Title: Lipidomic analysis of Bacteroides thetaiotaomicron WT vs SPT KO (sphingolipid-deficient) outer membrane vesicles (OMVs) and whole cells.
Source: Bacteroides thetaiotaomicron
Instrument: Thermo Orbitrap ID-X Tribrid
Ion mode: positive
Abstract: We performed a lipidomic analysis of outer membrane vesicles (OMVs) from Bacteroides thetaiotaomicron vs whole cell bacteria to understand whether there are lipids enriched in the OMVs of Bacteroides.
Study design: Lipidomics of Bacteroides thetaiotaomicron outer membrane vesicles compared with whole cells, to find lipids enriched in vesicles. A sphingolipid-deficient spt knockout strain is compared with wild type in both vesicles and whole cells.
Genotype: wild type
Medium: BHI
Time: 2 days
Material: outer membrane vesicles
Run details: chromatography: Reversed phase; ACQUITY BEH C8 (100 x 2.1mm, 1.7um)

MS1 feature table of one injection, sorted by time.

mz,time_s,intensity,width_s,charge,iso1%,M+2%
771.774,742,5.4e4,7,-,-,-
232.928,743,1.0e5,4,-,-,-
511.835,743,5.8e4,11,-,-,-
762.776,743,6.9e4,11,-,-,-
1498.410,743,5.5e4,14,1,147,-
615.815,743,5.0e4,3,-,-,-
424.363,743,7.1e4,19,-,-,-
946.709,744,5.6e4,26,-,-,-
635.800,744,5.5e4,16,-,-,-
744.776,744,5.1e4,5,-,-,-
935.804,744,4.9e4,4,1,83,-
730.776,746,5.6e4,23,-,-,-
669.787,746,5.1e4,18,-,-,-
600.817,746,5.1e4,11,-,-,-
897.788,746,6.7e4,10,-,-,-
232.928,747,9.4e4,3,-,-,-
980.699,747,5.4e4,9,-,-,-
662.788,748,5.7e4,40,-,-,-
708.802,748,5.3e4,7,-,-,-
880.833,749,1.4e5,4,1,66,-
232.928,749,1.0e5,2,-,-,-
727.767,749,4.8e4,3,-,-,-
885.789,750,1.9e5,3,1,60,-
833.745,750,4.9e4,5,-,-,-
564.827,750,6.0e4,19,-,-,-
615.815,751,5.3e4,13,-,-,-
677.786,751,5.2e4,7,-,-,-
638.811,751,6.4e4,5,-,-,-
920.711,751,4.9e4,9,-,-,-
547.828,752,6.0e4,24,-,-,-
554.855,752,5.6e4,38,-,-,-
761.762,752,5.1e4,19,-,-,-
263.934,752,5.0e4,39,-,-,-
876.741,752,4.8e4,12,-,-,-
604.817,753,6.2e4,17,-,-,-
601.799,753,5.8e4,15,-,-,-
622.801,753,5.9e4,6,-,-,-
795.754,754,5.0e4,5,-,-,-
428.911,754,5.3e4,20,-,-,-
1260.967,755,7.6e4,17,1,91,-
906.849,755,7.6e4,10,-,-,-
722.765,755,4.9e4,13,-,-,-
673.782,755,4.9e4,5,-,-,-
537.536,755,5.0e4,5,-,-,-
512.416,755,5.0e4,92,-,-,-
1111.924,756,6.7e4,4,1,72,-
529.462,756,5.7e4,5,-,-,-
216.950,756,5.0e4,13,-,-,-
583.823,756,7.9e4,13,-,-,-
552.837,756,5.8e4,5,-,-,-
1057.916,756,5.7e4,3,-,-,-
901.731,757,4.9e4,3,-,-,-
232.928,757,1.1e5,7,-,-,-
1281.888,758,5.1e4,13,-,-,-
938.714,758,4.8e4,3,-,-,-
824.742,758,7.1e4,55,-,-,-
876.742,758,6.5e4,6,-,-,-
1243.942,759,8.3e4,15,-,-,-
680.828,759,5.6e4,7,-,-,-
804.768,760,6.0e4,9,-,-,-
570.824,760,5.0e4,5,-,-,-
655.979,760,5.0e4,2,-,-,-
745.775,760,4.8e4,13,-,-,-
911.804,760,7.8e4,11,1,75,-
1273.005,760,5.5e4,10,-,-,-
689.770,761,5.4e4,45,-,-,-
318.328,761,5.0e4,5,-,-,-
1244.945,761,7.7e4,14,-,-,-
829.748,761,5.6e4,8,-,-,-
764.769,761,5.1e4,6,-,-,-
638.810,761,5.1e4,5,-,-,-
607.826,762,4.9e4,5,-,-,-
731.758,762,4.8e4,4,-,-,-
600.817,762,7.5e4,10,-,-,-
937.820,762,6.3e4,5,1,53,-
511.835,762,6.0e4,14,-,-,-
932.864,762,6.0e4,3,-,-,-
708.750,762,5.7e4,25,-,-,-
669.787,762,4.8e4,7,-,-,-
709.802,763,5.1e4,3,-,-,-
899.804,763,6.6e4,6,-,-,-
232.928,763,1.2e5,4,-,-,-
539.829,763,5.4e4,13,-,-,-
663.770,763,4.8e4,8,-,-,-
381.898,764,7.5e4,11,-,-,-
757.757,764,6.6e4,33,-,-,-
566.823,764,5.6e4,5,-,-,-
938.712,764,6.0e4,24,-,-,-
637.306,765,1.2e5,132,-,-,-
745.775,765,6.9e4,5,-,-,-
368.901,765,5.1e4,10,-,-,-
708.803,766,5.0e4,19,-,-,-
426.856,766,5.3e4,38,-,-,-
622.801,766,4.8e4,8,-,-,-
943.730,767,1.8e5,4,1,89,30
938.775,767,9.7e4,4,1,75,-
498.859,767,5.4e4,16,-,-,-
232.928,767,1.5e5,4,-,-,-
458.275,767,6.0e4,81,-,-,-
518.843,767,5.7e4,19,-,-,-
